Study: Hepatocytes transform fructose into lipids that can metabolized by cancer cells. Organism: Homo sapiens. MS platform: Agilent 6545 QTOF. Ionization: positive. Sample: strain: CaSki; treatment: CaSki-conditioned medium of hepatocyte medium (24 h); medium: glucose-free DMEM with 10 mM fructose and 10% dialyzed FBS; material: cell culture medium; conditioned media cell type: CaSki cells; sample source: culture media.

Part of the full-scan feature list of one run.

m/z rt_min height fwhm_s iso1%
700.4 8.74 2.5e2 4 -
660.8 8.74 5.0e2 35 -
1188.7 8.74 3.5e2 4 -
484.4 8.74 3.3e2 8 -
892.5 8.74 3.2e2 8 -
1342.7 8.74 3.1e2 5 -
572.4 8.75 4.4e2 17 -
214.9 8.76 4.0e2 26 -
236.9 8.77 3.0e2 4 -
601.4 8.78 6.5e2 10 -
326.3 8.78 4.9e2 6 -
257.3 8.78 4.0e2 10 -
601.9 8.79 3.5e2 5 -
610.8 8.83 4.4e2 41 -
788.5 8.83 2.9e2 2 -
528.9 8.84 3.1e2 6 -
682.8 8.84 2.9e2 4 -
528.4 8.87 4.5e2 32 -
864.5 8.88 4.0e2 14 -
579.9 8.89 5.0e2 7 -
266.2 8.89 4.2e2 5 -
257.3 8.89 4.1e2 21 -
227.2 8.89 3.8e2 5 -
175.1 8.90 7.0e2 6 -
579.4 8.90 5.3e2 7 -
226.2 8.91 5.1e2 7 -
1188.7 8.91 2.9e2 7 -
484.4 8.92 3.7e2 5 -
236.9 8.93 3.4e2 12 -
221.2 8.93 4.7e2 7 -
892.5 8.94 4.2e2 17 -
557.4 8.95 5.0e2 9 -
371.1 8.95 3.4e2 5 -
214.9 8.96 4.5e2 25 -
908.6 8.96 3.0e2 13 -
632.8 8.97 2.7e2 3 -
1166.7 8.98 3.6e2 23 -
616.5 8.99 3.4e2 21 -
557.9 9.00 3.8e2 5 -
484.4 9.02 3.3e2 8 -
219.2 9.02 3.1e2 4 -
748.8 9.05 7.1e2 5 -
597.4 9.05 4.9e2 7 -
535.4 9.05 4.7e2 3 -
574.4 9.08 5.4e2 7 -
535.4 9.08 4.7e2 4 -
281.3 9.08 3.1e2 5 -
529.4 9.10 4.2e2 5 -
1012.7 9.11 4.7e2 78 -
660.5 9.11 3.1e2 12 -
716.4 9.13 3.4e2 5 -
513.4 9.17 4.2e2 7 -
616.5 9.18 4.5e2 16 -
864.5 9.20 2.7e2 4 -
572.4 9.21 3.5e2 15 -
748.8 9.23 6.1e2 4 -
456.8 9.23 3.7e2 18 -
1166.7 9.23 2.8e2 6 -
390.9 9.24 2.9e2 8 -
236.9 9.25 3.1e2 9 -
1034.7 9.27 3.0e2 5 -
792.8 9.27 6.3e2 5 -
908.6 9.28 2.6e2 3 -
214.9 9.30 3.8e2 2 -
660.6 9.31 3.6e2 8 -
610.8 9.36 4.2e2 15 -
704.5 9.37 3.1e2 7 -
1122.7 9.37 3.0e2 2 -
864.5 9.37 2.7e2 4 -
748.8 9.37 7.2e2 10 -
257.3 9.37 5.1e2 9 -
572.4 9.37 2.9e2 7 -
858.7 9.40 3.2e2 4 -
632.8 9.41 4.2e2 40 -
528.4 9.41 3.9e2 11 -
236.9 9.41 3.1e2 5 -
654.8 9.41 2.6e2 3 -
456.8 9.42 4.2e2 17 -
266.2 9.46 5.3e2 8 -
227.2 9.46 3.5e2 5 -
181.2 9.47 4.7e2 4 -
484.4 9.47 3.7e2 9 -
226.2 9.47 6.7e2 9 -
175.1 9.47 6.5e2 6 -
193.2 9.47 6.3e2 6 -
211.2 9.47 5.6e2 7 -
198.2 9.47 5.4e2 7 -
726.8 9.47 4.8e2 32 -
540.3 9.48 5.9e2 6 -
221.2 9.48 5.9e2 8 -
244.2 9.48 4.7e2 7 -
616.5 9.48 3.3e2 15 -
453.2 9.49 4.4e2 6 -
876.7 9.49 2.9e2 5 -
554.3 9.51 3.1e2 3 -
224.9 9.51 3.0e2 3 -
1034.7 9.51 2.6e2 5 -
892.5 9.52 4.5e2 4 -
792.8 9.54 7.2e2 6 -
1122.7 9.55 3.1e2 15 -
